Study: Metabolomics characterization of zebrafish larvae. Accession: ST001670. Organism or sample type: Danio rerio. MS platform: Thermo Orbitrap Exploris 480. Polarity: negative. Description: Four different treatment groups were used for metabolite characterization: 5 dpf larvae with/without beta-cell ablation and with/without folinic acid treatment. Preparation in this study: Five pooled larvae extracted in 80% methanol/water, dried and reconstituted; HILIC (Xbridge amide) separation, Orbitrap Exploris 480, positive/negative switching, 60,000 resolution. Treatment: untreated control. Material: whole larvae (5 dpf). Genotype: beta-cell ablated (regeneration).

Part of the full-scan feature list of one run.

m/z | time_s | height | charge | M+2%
289.995 | 441 | 5.3e5 | - | -
211.026 | 441 | 4.5e5 | - | -
641.091 | 441 | 4.3e5 | - | -
523.999 | 441 | 3.8e5 | - | -
133.046 | 441 | 3.6e5 | - | -
123.048 | 441 | 3.5e5 | - | -
730.077 | 441 | 3.3e5 | - | -
131.035 | 441 | 3.0e5 | - | -
531.098 | 441 | 2.6e5 | - | -
382.139 | 441 | 2.5e5 | - | -
326.109 | 441 | 2.5e5 | - | -
227.079 | 441 | 2.1e5 | - | -
226.057 | 441 | 1.8e5 | - | -
245.097 | 442 | 6.1e5 | - | -
149.055 | 442 | 3.2e5 | - | -
184.073 | 442 | 3.2e5 | - | -
176.926 | 442 | 2.9e5 | - | -
85.030 | 442 | 2.8e5 | - | -
289.986 | 442 | 1.9e5 | - | -
96.945 | 442 | 1.8e5 | - | -
177.940 | 442 | 1.4e5 | - | -
118.041 | 443 | 3.8e5 | - | -
149.046 | 443 | 3.3e5 | - | -
511.165 | 443 | 3.3e5 | - | -
610.144 | 443 | 3.1e5 | - | -
87.009 | 443 | 3.1e5 | - | -
724.207 | 443 | 1.8e5 | - | -
226.177 | 443 | 1.7e5 | - | -
75.535 | 443 | 5.5e5 | - | -
429.163 | 443 | 5.2e5 | - | -
360.142 | 443 | 4.8e5 | - | -
167.066 | 443 | 4.6e5 | - | -
709.124 | 443 | 4.5e5 | - | -
475.144 | 443 | 4.2e5 | - | -
257.142 | 443 | 4.2e5 | - | -
402.099 | 443 | 4.2e5 | - | -
197.102 | 443 | 4.1e5 | - | -
238.128 | 443 | 3.6e5 | - | -
397.102 | 443 | 3.3e5 | - | -
621.721 | 443 | 3.3e5 | - | -
